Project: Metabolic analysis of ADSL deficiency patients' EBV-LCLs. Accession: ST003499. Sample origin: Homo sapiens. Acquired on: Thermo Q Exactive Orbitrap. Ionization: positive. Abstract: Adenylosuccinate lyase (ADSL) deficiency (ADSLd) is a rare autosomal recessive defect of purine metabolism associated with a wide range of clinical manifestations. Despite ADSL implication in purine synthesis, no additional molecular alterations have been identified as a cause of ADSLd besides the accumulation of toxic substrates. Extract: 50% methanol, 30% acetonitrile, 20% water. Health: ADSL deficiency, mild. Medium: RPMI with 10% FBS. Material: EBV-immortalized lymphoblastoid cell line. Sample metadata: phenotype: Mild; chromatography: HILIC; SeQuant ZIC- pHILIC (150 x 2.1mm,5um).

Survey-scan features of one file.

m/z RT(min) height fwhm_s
206.140 9.94 1.0e5 18
320.243 9.94 1.0e5 14
270.181 9.94 1.0e5 11
171.121 9.94 9.7e4 6
142.948 9.94 9.3e4 11
316.162 9.94 9.2e4 20
231.143 9.94 8.9e4 14
155.081 9.94 8.8e4 16
256.059 9.94 8.7e4 20
162.985 9.94 8.3e4 11
247.129 9.94 8.3e4 10
488.235 9.94 8.1e4 11
242.158 9.94 7.8e4 19
178.107 9.94 7.5e4 13
166.094 9.94 7.5e4 20
234.918 9.96 2.1e5 11
193.095 9.96 1.7e5 16
117.066 9.96 1.7e5 25
226.069 9.96 1.2e5 9
182.081 9.96 1.2e5 9
154.086 9.96 1.1e5 20
203.103 9.96 9.5e4 23
153.091 9.96 9.3e4 10
117.091 9.96 9.1e4 20
167.107 9.96 8.9e4 19
328.160 9.96 7.6e4 20
217.118 9.98 1.1e5 16
107.070 9.98 1.0e5 23
218.110 9.98 1.0e5 13
74.060 9.98 1.0e5 18
170.129 9.98 9.4e4 11
202.922 9.98 9.2e4 11
127.050 10.01 2.9e5 24
275.258 10.01 1.2e5 16
256.175 10.01 1.1e5 31
183.102 10.01 1.0e5 18
237.170 10.01 1.0e5 19
254.139 10.01 9.1e4 16
184.097 10.01 8.8e4 23
537.166 10.01 8.6e4 18
212.178 10.01 8.6e4 11
283.175 10.01 8.5e4 16
244.079 10.01 8.4e4 15
112.051 10.01 8.3e4 23
164.930 10.01 8.1e4 9
401.248 10.01 7.8e4 14
225.149 10.01 7.4e4 14
161.092 10.01 7.4e4 15
212.087 10.03 4.1e5 16
98.984 10.03 2.7e5 10
135.102 10.03 2.1e5 19
248.035 10.03 1.9e5 11
215.125 10.03 1.6e5 28
288.225 10.03 1.5e5 32
168.066 10.03 1.1e5 21
225.123 10.03 1.0e5 19
160.181 10.03 9.4e4 13
217.130 10.05 3.4e5 11
252.997 10.05 2.5e5 28
375.199 10.05 1.9e5 10
192.040 10.05 1.2e5 11
253.015 10.05 1.2e5 5
163.054 10.05 1.1e5 15
213.022 10.07 2.7e5 8
231.033 10.07 1.6e5 9
496.421 10.07 1.4e5 30
381.073 10.07 1.4e5 5
89.071 10.07 1.4e5 33
232.040 10.07 1.2e5 8
295.166 10.07 1.1e5 24
233.113 10.07 8.7e4 6
139.018 10.09 9.1e5 20
130.044 10.09 7.1e5 6
166.086 10.09 1.8e5 4
381.147 10.09 1.6e5 20
198.185 10.09 1.5e5 8
231.134 10.09 9.0e4 20
72.081 10.09 8.8e4 8
130.044 10.11 7.9e5 19
339.621 10.11 5.7e5 8
130.034 10.11 4.7e5 6
212.104 10.11 3.3e5 13
200.173 10.11 2.3e5 25
252.049 10.11 2.0e5 11
447.161 10.11 1.7e5 13
359.091 10.13 8.2e5 15
130.064 10.13 6.6e5 5
147.056 10.13 5.6e5 9
446.168 10.13 3.9e5 11
505.161 10.13 2.7e5 7
443.117 10.13 2.3e5 7
210.085 10.13 2.2e5 4
107.060 10.13 1.8e5 16
173.081 10.13 1.5e5 23
147.124 10.15 7.8e5 16
527.142 10.15 6.0e5 13
130.090 10.15 5.3e5 16
695.192 10.15 2.8e5 7
145.134 10.15 2.2e5 5
147.126 10.17 9.3e5 9
